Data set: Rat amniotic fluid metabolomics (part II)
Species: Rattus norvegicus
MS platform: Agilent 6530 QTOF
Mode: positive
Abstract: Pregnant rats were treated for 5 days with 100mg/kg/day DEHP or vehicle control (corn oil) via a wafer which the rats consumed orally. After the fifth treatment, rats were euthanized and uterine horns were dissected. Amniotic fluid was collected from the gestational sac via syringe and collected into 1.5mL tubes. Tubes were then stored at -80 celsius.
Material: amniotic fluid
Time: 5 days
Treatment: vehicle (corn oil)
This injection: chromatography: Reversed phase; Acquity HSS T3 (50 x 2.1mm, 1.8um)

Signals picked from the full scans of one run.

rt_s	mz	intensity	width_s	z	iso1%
1318	566.323	2.0e5	3	1	31
1318	291.648	1.7e5	3	2	31
1318	504.307	2.0e4	4	1	25
1318	482.326	1.9e4	3	1	29
1318	260.640	1.6e4	4	-	-
1318	300.634	1.6e4	3	2	34
1318	563.311	1.3e4	3	2	66
1319	590.322	2.1e4	3	1	37
1319	303.648	2.0e4	3	2	38
1320	385.294	1.5e5	5	1	21
1320	502.294	4.9e4	3	1	31
1320	270.624	3.5e4	3	2	29
1320	526.293	4.9e4	3	1	33
1320	282.624	3.7e4	3	2	31
1321	424.363	1.5e4	5	1	25
1322	429.320	4.9e5	5	1	23
1322	223.146	2.5e4	5	2	28
1322	491.290	2.3e4	5	1	27
1322	407.337	2.2e4	5	-	-
1322	305.245	1.8e4	24	1	23
1322	328.321	1.3e4	3	1	23
1322	321.240	7.3e4	3	1	20
1322	281.247	1.3e4	4	1	22
1323	245.159	3.8e4	4	2	28
1323	473.346	4.3e5	4	1	25
1323	535.315	3.0e4	5	1	28
1323	468.390	2.8e4	4	1	25
1323	451.363	2.5e4	5	1	33
1323	267.173	2.1e4	4	2	30
1323	579.341	1.4e4	4	-	-
1324	512.416	1.9e4	5	1	30
1324	495.388	1.3e4	5	-	-
1324	542.321	2.6e5	4	1	29
1324	517.372	2.1e5	5	1	28
1324	279.648	2.0e5	3	2	29
1324	104.107	3.0e4	5	1	8
1324	288.634	1.8e4	4	-	-
1324	604.291	1.3e4	4	1	49
1325	520.341	6.3e5	4	1	28
1325	551.313	1.3e5	3	2	63
1325	822.978	3.6e4	3	2	91
1325	300.634	3.0e4	5	2	35
1325	628.293	2.0e4	5	1	37
1325	810.979	1.9e4	3	2	90
1325	560.299	1.5e4	3	2	59
1325	544.341	1.3e6	4	1	33
1325	566.323	4.4e5	5	1	29
1325	291.648	3.2e5	5	2	32
1325	563.313	1.4e5	3	2	67
1325	834.976	3.2e4	2	2	97
1325	575.312	3.0e4	3	2	62
1325	539.312	2.5e4	7	2	85
1325	572.299	1.8e4	3	2	70
1325	562.301	1.4e4	3	2	51
1325	301.632	1.3e4	5	2	36
1326	568.339	1.7e5	4	1	30
1326	561.398	8.4e4	4	1	33
1326	590.322	4.5e4	5	1	35
1326	303.647	3.7e4	4	2	34
1326	813.957	1.6e4	3	2	84
1326	554.290	4.2e4	3	2	62
1326	542.790	3.5e4	3	-	-
1326	478.294	3.0e4	3	1	30
1326	605.423	2.8e4	4	1	36
1327	502.294	2.0e5	3	1	27
1327	526.294	1.9e5	3	1	31
1327	270.624	5.0e4	4	2	28
1327	524.276	4.4e4	3	1	28
1327	548.278	4.3e4	3	1	38
1327	530.291	2.3e4	3	2	63
1327	533.268	1.3e4	3	2	71
1327	282.624	5.6e4	4	2	33
1327	309.239	1.3e4	4	1	20
1328	496.341	2.5e5	3	1	26
1328	518.323	2.0e5	3	1	27
1328	267.648	1.1e5	3	2	29
1329	323.255	3.2e4	6	1	22
1331	357.240	1.9e4	5	1	23
1331	385.159	1.4e4	3	1	27
1332	305.245	2.5e4	7	1	22
1332	309.237	1.4e4	2	1	20
1334	570.351	1.5e4	2	1	36
1334	309.624	1.4e4	6	2	33
1334	592.335	1.3e4	3	-	-
1335	104.107	3.6e4	5	1	7
1335	356.527	1.6e4	4	3	60
1335	496.342	1.5e6	3	1	28
1335	518.323	7.4e5	5	1	27
1335	267.648	5.8e5	4	2	26
1335	515.314	3.1e5	3	2	54
1335	991.674	9.3e4	2	1	52
1335	762.979	8.4e4	2	2	82
1335	524.301	4.0e4	3	2	58
1335	580.294	3.8e4	4	1	31
1335	276.634	3.5e4	4	2	30
1335	526.303	3.3e4	4	2	51
1335	297.149	3.0e4	5	2	31
1335	765.986	1.6e4	3	2	86
1335	277.633	1.6e4	4	2	37
1335	275.634	1.5e4	4	2	34
1335	599.439	1.5e4	3	1	40
1335	534.295	1.4e4	5	-	-
1335	298.146	1.4e4	4	2	32
1335	521.637	1.3e4	3	3	82
1335	269.644	1.3e4	4	2	28
1336	494.290	2.1e4	3	2	51
1336	522.356	7.3e4	3	-	-
1336	454.294	3.9e4	3	1	24
1336	528.318	2.8e4	3	2	40
1336	246.624	1.8e4	4	2	27
1337	544.338	5.1e4	3	-	-
1337	280.656	3.4e4	4	2	30
1337	297.240	1.5e4	3	-	-
1337	546.356	4.9e4	4	-	-
1338	568.338	5.0e4	3	1	33
1338	341.266	1.8e4	3	1	21
1339	357.241	1.7e4	3	1	24
1339	321.240	1.7e4	5	1	22
1339	376.319	3.9e4	3	1	27
1340	385.292	2.3e4	3	1	22
1340	304.655	2.1e4	3	2	34
1340	309.239	2.0e4	3	1	25
1340	570.354	1.7e4	3	1	35
1340	283.632	1.5e4	2	2	42
1341	374.304	5.6e4	3	1	26
1341	429.319	2.4e4	3	1	23
1341	528.314	2.0e4	4	-	-
1342	292.655	4.9e4	4	2	32
1342	473.345	1.9e4	3	1	28
1342	546.353	9.0e4	3	1	27
1342	568.339	7.1e4	3	1	30
1342	553.328	2.3e4	3	2	54
1342	517.372	1.5e4	3	-	-
1343	522.357	6.2e5	3	1	27
1343	544.339	6.1e5	3	1	28
1343	280.656	3.4e5	4	2	29
1343	541.329	8.6e4	3	2	61
1343	289.642	3.9e4	3	2	28
1343	104.107	2.4e4	4	-	-
1343	606.310	2.2e4	4	1	34
1343	290.640	1.6e4	4	2	38
1343	550.314	1.6e4	3	2	51
1343	552.318	1.4e4	3	2	55
1343	480.309	4.8e4	4	1	26
1343	259.633	2.9e4	4	2	31
1343	520.307	2.0e4	2	2	54
1343	502.291	1.4e4	4	1	29
1343	561.386	1.2e4	3	1	43
1345	302.245	2.1e4	4	-	-
1346	355.225	1.5e4	3	-	-
1346	308.190	1.2e5	3	-	-
1346	367.190	7.8e4	3	1	20
1346	267.164	6.7e4	3	1	16
1346	495.372	1.9e4	3	-	-
1346	326.165	1.7e4	3	-	-
1346	154.599	1.6e4	4	-	-
1346	313.171	1.6e4	3	1	18
1347	594.353	2.3e4	3	1	34
1347	684.577	2.1e4	4	1	43
1347	572.370	2.0e4	3	1	35
1347	309.203	1.8e4	4	-	-
1347	425.270	1.6e4	3	1	32
1347	438.298	1.6e4	3	-	-
1347	238.627	1.2e4	3	-	-
1348	401.267	9.6e4	3	1	24
1348	377.267	3.5e4	3	-	-
1348	305.663	2.3e4	4	2	35
1348	530.324	1.8e4	3	1	34
1348	284.639	1.7e4	3	2	43
1349	256.263	2.3e4	3	1	21
1349	278.245	2.0e4	3	-	-
1350	351.252	4.6e4	6	1	25
1350	482.361	1.7e4	3	1	33
1350	260.658	1.7e4	4	2	33
1351	378.334	2.0e4	3	-	-
1351	305.246	3.2e4	11	1	21
1352	311.256	1.6e4	4	1	21
1352	337.271	3.0e4	3	-	-
1353	355.282	2.0e4	3	-	-
1353	206.632	1.2e4	16	-	-
1353	712.609	1.4e4	4	1	53
1354	610.578	4.2e4	4	1	41
1354	281.664	3.6e4	3	2	29
1354	524.372	3.3e4	3	-	-
1354	335.258	3.2e4	5	1	21
1354	399.309	2.4e4	3	1	25
1354	293.181	2.2e4	4	1	21
1354	546.354	2.2e4	3	1	34
1354	443.336	2.5e4	3	1	28
1355	636.594	2.8e4	4	1	45
1355	487.361	2.3e4	3	1	32
1355	531.386	2.2e4	3	1	32
1355	481.366	2.0e4	3	-	-
1355	575.414	1.9e4	3	1	35
1355	522.598	1.6e4	3	1	43
1355	619.440	1.6e4	3	-	-
1355	663.466	1.4e4	3	1	38
1356	282.280	1.0e5	5	1	21
1356	353.267	7.6e4	3	1	21
1356	508.377	1.2e4	3	-	-
1356	304.262	1.8e5	5	1	24
1356	269.227	4.8e4	3	1	21
1356	286.229	2.6e4	4	-	-
1356	160.617	1.8e4	5	-	-
1356	287.235	1.5e4	3	-	-
1356	185.118	1.4e4	2	2	16
1356	662.608	1.3e4	3	1	52
1356	322.208	1.3e4	5	-	-
1357	376.320	4.1e4	3	1	28
1359	281.663	2.1e5	3	2	29
1359	482.325	4.4e4	3	1	30
1359	260.640	3.2e4	3	2	25
1359	290.650	2.0e4	3	2	36
1359	522.324	1.8e4	3	2	51
1359	608.327	1.6e4	3	1	41
1359	311.166	1.4e4	3	2	41
1359	104.107	1.4e4	2	-	-
1359	546.355	4.9e5	3	1	28
1359	524.373	3.3e5	3	1	28
1359	543.345	5.1e4	3	2	57
1359	638.609	4.5e4	4	1	43
1359	504.308	1.5e4	3	1	31
1359	544.343	1.3e4	4	-	-
1360	445.783	9.1e4	3	2	54
1360	329.247	1.5e5	3	1	23
1360	385.168	6.2e4	3	1	25
1360	695.434	3.5e4	3	1	48
1360	184.101	2.6e4	3	2	24
1360	550.629	2.4e4	4	1	42
1360	664.624	1.7e4	4	1	48
1361	367.195	1.7e5	3	1	23
1361	373.211	4.0e4	3	1	22
1361	379.282	9.4e4	3	1	22
1361	343.194	7.4e4	3	1	23
1361	305.249	5.9e4	2	1	23
1361	361.167	3.1e4	3	-	-
1361	671.434	2.1e4	3	1	46
1362	385.272	3.3e4	3	1	24
1362	172.100	2.2e4	3	2	23
1362	363.165	1.2e4	3	-	-
1362	319.195	5.5e4	3	1	18
1362	337.168	2.4e4	3	-	-
1364	325.271	1.7e4	4	-	-
1364	337.270	1.5e4	3	-	-
1364	666.639	1.4e4	4	1	45
1364	481.366	1.4e4	4	-	-
1364	485.359	1.2e4	4	1	34
1365	413.322	2.7e4	3	1	24
1365	369.301	2.2e4	2	-	-
1365	206.632	1.5e4	7	2	36
1365	457.343	3.9e4	3	1	30
1365	501.376	2.4e4	3	1	34
1365	545.402	2.3e4	3	-	-
1365	589.429	2.0e4	3	1	35
1365	633.454	1.7e4	3	1	39
1365	677.479	1.4e4	3	1	49
1366	408.309	1.3e5	3	-	-
1368	363.252	1.9e4	2	-	-
1368	406.328	1.5e4	2	-	-
1369	301.212	2.9e4	4	-	-
1370	336.222	2.3e5	4	1	21
1370	295.195	2.1e5	4	1	17
1370	395.222	1.4e5	5	1	23
1370	551.436	6.6e4	3	1	37
1370	354.198	3.0e4	5	-	-
1370	168.615	2.9e4	4	2	24
1370	845.624	2.3e4	3	1	54
1370	341.202	2.1e4	4	1	24
1370	573.417	1.6e4	4	1	37
1370	635.393	1.2e4	3	1	41
1370	408.310	3.9e5	3	1	24
1370	221.175	5.7e4	3	-	-
1370	250.178	5.1e4	3	1	16
1370	228.196	4.7e4	3	1	14
1370	793.627	2.8e4	2	1	47
1370	362.304	2.7e4	3	1	32
1370	222.181	2.3e4	3	-	-
1370	369.211	2.1e4	3	1	31
1370	220.167	1.7e4	3	-	-
1370	244.192	1.6e4	3	1	16
1371	266.173	2.8e4	4	1	18
1371	284.295	1.7e4	4	1	24
1372	306.277	1.6e4	4	-	-
1373	365.269	7.2e4	3	1	23
1374	321.212	1.0e5	3	1	20
1374	380.212	5.5e4	3	1	24
1374	362.238	2.8e4	3	-	-
1374	647.473	1.7e4	3	1	56
1374	691.497	1.4e4	3	1	37
1374	339.285	1.3e4	3	-	-
1375	332.293	1.4e5	4	1	22
1375	310.311	6.0e4	3	1	24
1375	381.298	3.9e4	3	-	-
1375	603.455	3.0e4	3	1	40
1375	515.393	2.5e4	2	1	33
1375	427.340	2.5e4	3	1	25
1375	559.419	2.4e4	3	1	31
1375	383.313	2.1e4	3	1	20
1375	563.267	2.2e4	4	1	36
1377	371.226	3.3e4	3	-	-
1377	389.200	1.8e4	3	1	21
1377	186.117	1.3e4	3	2	28
1377	409.239	1.2e4	6	-	-
1379	213.640	1.9e4	12	2	35
1380	309.211	1.4e4	7	1	21
1381	358.309	7.8e4	3	1	25
1381	336.326	1.6e4	3	-	-
1382	269.247	2.0e4	3	1	19
1384	365.247	2.5e5	3	1	24
1384	343.264	1.6e5	3	1	23
1384	191.109	1.5e5	3	2	25
1384	362.238	3.9e4	2	2	49
1385	413.268	1.9e5	3	1	26
1386	393.298	5.4e4	4	1	23
1386	350.238	1.9e4	3	2	52
1386	319.264	5.0e5	3	1	21
1386	338.237	1.3e5	3	2	45
1386	287.237	3.2e4	3	1	25
1386	369.352	1.8e4	6	1	31
1387	179.109	2.7e5	3	2	23
1387	341.246	5.7e4	3	1	22
1388	326.237	1.6e4	3	2	46
1389	167.109	7.2e4	3	2	24
1389	295.263	3.0e4	2	1	23
1389	187.622	2.3e4	3	2	30
1390	483.346	1.7e4	3	1	31
1390	323.227	1.5e5	4	1	19
1390	364.253	1.3e5	4	1	22
1390	607.499	3.5e4	3	1	40
1390	929.727	1.6e4	2	1	60
1391	423.253	1.2e5	4	1	24
1391	329.243	2.7e4	3	1	21
1391	382.229	2.6e4	4	1	28
1391	182.630	2.6e4	5	2	21
1391	407.253	1.6e4	4	1	41
1392	671.575	2.9e4	7	-	-
1392	877.726	1.4e4	6	1	61
1393	607.253	2.2e4	4	1	36
1393	583.255	7.6e4	4	1	43
1393	667.274	2.3e4	4	1	39
1393	603.224	1.8e4	3	1	44
1393	605.237	1.7e4	4	1	43
1393	581.240	1.6e4	4	1	45
1394	645.292	8.0e4	4	1	40
1394	613.266	4.0e4	4	1	48
1394	360.325	1.3e6	4	1	25
1394	338.343	5.9e5	3	1	24
1394	675.677	1.3e5	3	1	50
1394	188.648	8.1e4	4	2	27
1394	422.295	6.2e4	4	-	-
1394	209.162	3.3e4	4	2	30
1394	357.316	2.7e4	3	2	56
1394	394.262	2.7e4	4	1	31
1394	697.657	1.9e4	3	1	50
1394	433.265	1.6e4	4	1	39
1395	383.399	1.5e4	5	1	30
1396	441.332	1.5e4	4	-	-
1397	192.117	1.6e4	3	2	28
1397	345.279	1.4e4	3	-	-
1397	367.262	2.4e4	3	1	26
1400	175.623	6.5e4	3	2	21
1400	155.111	1.9e4	3	2	18
1400	369.353	1.8e4	4	1	32
1400	463.356	1.4e4	4	1	34
1400	196.136	1.2e4	3	2	21
1401	121.051	2.6e4	3	1	9
1402	180.117	2.0e4	3	2	22
1402	321.279	1.8e4	4	1	21
1403	441.300	2.5e4	8	1	28
1405	168.117	3.7e4	3	2	21
1405	188.631	3.4e4	3	2	27
1405	297.279	1.7e4	3	1	20
1407	193.124	1.3e4	3	2	26
1410	184.986	8.9e4	105	-	-
1412	485.361	3.4e4	3	1	33
1412	143.959	9.1e4	105	-	-
1412	99.970	3.3e4	105	-	-
1413	101.965	1.2e4	104	-	-
1413	671.575	3.7e4	44	1	49
1414	362.339	4.2e4	3	1	26
1414	340.357	2.1e4	3	1	23
1416	357.249	1.4e4	4	2	51
1418	388.356	4.3e4	3	1	28
1419	853.725	2.3e4	39	-	-
1420	145.955	3.7e4	105	-	-
1420	186.981	3.5e4	104	-	-
1422	370.257	4.5e4	4	2	43
1422	701.558	2.7e4	4	1	43
1422	723.540	1.7e4	4	1	45
1426	140.995	2.9e4	105	-	-
1426	854.728	1.3e4	39	1	32
1428	379.262	1.6e4	4	2	46
1429	469.366	2.1e5	4	1	34
1429	429.373	2.1e4	3	1	36
1430	189.638	2.4e4	3	2	26
1432	553.390	2.0e4	3	1	35
1432	722.555	6.2e4	4	1	46
1437	851.710	2.7e4	24	1	61
1437	695.574	1.7e4	10	1	59
1441	725.558	3.4e5	5	1	44
